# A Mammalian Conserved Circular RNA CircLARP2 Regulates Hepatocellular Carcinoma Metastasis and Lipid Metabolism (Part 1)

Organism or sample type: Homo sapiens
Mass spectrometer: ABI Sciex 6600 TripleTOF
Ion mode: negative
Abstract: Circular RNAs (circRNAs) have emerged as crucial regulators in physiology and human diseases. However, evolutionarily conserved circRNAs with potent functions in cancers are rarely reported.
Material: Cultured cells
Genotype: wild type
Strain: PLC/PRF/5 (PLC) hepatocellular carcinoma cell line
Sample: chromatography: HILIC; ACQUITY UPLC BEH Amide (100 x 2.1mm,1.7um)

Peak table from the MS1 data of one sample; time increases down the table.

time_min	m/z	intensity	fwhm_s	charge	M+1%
15.58	738.6651	1.2e5	8	1	57
15.60	1485.9086	3.3e5	10	1	78
15.62	1417.9210	9.6e5	10	1	85
15.62	918.7207	3.9e5	12	1	53
15.62	687.6298	1.6e5	8	-	-
15.62	1553.8971	1.3e5	11	1	108
15.64	985.7998	1.3e6	8	1	60
15.64	1053.7877	3.2e5	8	1	63
15.64	1121.7752	1.4e5	8	1	60
15.64	688.6235	1.3e5	7	1	38
15.64	698.6607	1.2e5	6	-	-
15.65	1080.7124	1.6e5	11	1	51
15.65	1040.8039	1.4e5	14	1	65
15.67	1079.8031	4.7e5	10	1	69
15.67	1012.7275	3.5e5	11	1	67
15.67	1147.7910	2.3e5	9	1	69
15.67	1331.9075	1.8e5	10	1	94
15.67	749.6334	1.6e5	8	1	44
15.67	1215.7785	1.2e5	9	1	58
15.67	739.6046	1.0e5	8	1	65
15.67	951.7930	9.9e4	8	-	-
15.71	1357.9236	1.1e6	9	1	79
15.71	1379.9051	2.9e5	9	1	98
15.73	1445.9529	7.3e5	15	1	74
15.73	1443.9373	4.7e5	10	1	90
15.73	1467.9380	1.8e5	16	1	90
15.73	1511.9268	1.6e5	10	1	91
15.73	1039.7954	1.5e5	11	-	-
15.74	1037.8313	1.4e5	13	1	67
15.76	1434.9598	9.7e4	15	-	-
15.80	1383.9392	1.3e6	10	1	88
15.80	1405.9216	4.1e5	9	1	83
15.80	706.6751	2.1e5	9	1	45
15.82	1471.9694	6.0e5	10	1	88
15.82	232.9153	1.6e5	99	-	-
15.82	1493.9550	1.5e5	9	1	86
15.82	371.9025	1.2e5	47	-	-
15.83	710.6695	2.1e5	8	1	55
15.83	377.2743	1.3e5	72	1	24
15.83	1042.8242	1.3e5	17	1	81
15.85	863.6957	6.8e5	5	1	65
15.85	670.6304	6.6e5	6	1	47
15.85	856.6844	3.8e5	9	-	-
15.85	697.6493	2.7e5	6	1	44
15.85	1016.8095	2.3e5	9	1	72
15.85	909.7012	2.3e5	5	1	67
15.85	899.6732	1.5e5	6	1	54
15.85	931.6835	1.3e5	5	1	78
15.87	1409.9583	8.2e5	9	1	82
15.87	912.7545	1.2e5	6	1	59
15.89	1431.9383	2.4e5	9	1	86
15.89	1497.9835	2.2e5	9	1	80
15.91	966.7931	3.7e5	8	1	65
15.91	1435.8858	2.0e5	15	-	-
15.91	1520.8681	1.0e5	9	1	93
15.92	1367.9048	6.9e5	9	1	79
15.92	739.6599	6.1e5	6	1	52
15.92	676.6635	5.1e5	6	1	51
15.92	1319.9064	3.5e5	10	1	79
15.92	1451.8767	2.4e5	7	1	84
15.92	992.8095	2.2e5	10	1	59
15.92	790.6574	2.1e5	5	1	49
15.92	836.6470	1.5e5	6	1	67
15.92	1597.8868	1.3e5	9	1	83
15.94	1461.9052	1.0e6	7	1	90
15.94	1455.8905	3.9e5	9	1	89
15.94	1529.8953	3.9e5	7	1	71
15.94	1435.9776	2.8e5	8	1	81
15.94	1523.8768	1.8e5	9	1	98
15.94	1591.8670	1.1e5	6	1	72
15.94	685.4657	1.0e5	9	2	96
15.96	999.8144	3.7e5	8	1	66
15.96	1537.9379	1.0e5	9	1	69
15.98	401.0791	2.0e5	30	1	25
15.98	1459.9752	1.4e5	9	1	73
15.98	311.0208	1.1e5	31	-	-
16.00	1025.8300	2.3e5	8	1	53
16.00	1477.8910	2.2e5	12	1	119
16.00	928.7404	1.1e5	14	1	59
16.01	1555.9111	3.6e5	9	1	81
16.01	1469.9534	3.5e5	11	1	82
16.01	1549.8929	2.1e5	10	1	87
16.01	1436.8966	1.7e5	14	1	64
16.01	902.7251	1.0e5	16	1	63
16.03	1487.9217	1.0e6	10	1	92
16.03	1481.9041	4.0e5	10	1	101
16.03	1623.8975	1.0e5	11	1	91
16.03	1480.8990	9.8e4	13	-	-
16.05	698.4735	1.1e5	10	-	-
16.05	1506.9126	9.9e4	16	-	-
16.07	293.1768	2.9e5	39	-	-
16.07	849.6779	1.3e5	5	1	57
16.09	847.6641	1.3e5	11	1	56
16.10	1507.9207	2.9e5	9	1	92
16.10	1581.9270	2.5e5	9	1	89
16.10	1575.9109	1.7e5	7	1	89
16.12	1513.9392	8.4e5	7	1	93
16.12	1503.9025	2.0e5	13	1	132
16.12	1572.8974	1.0e5	10	1	79
16.12	1649.9171	9.8e4	8	1	77
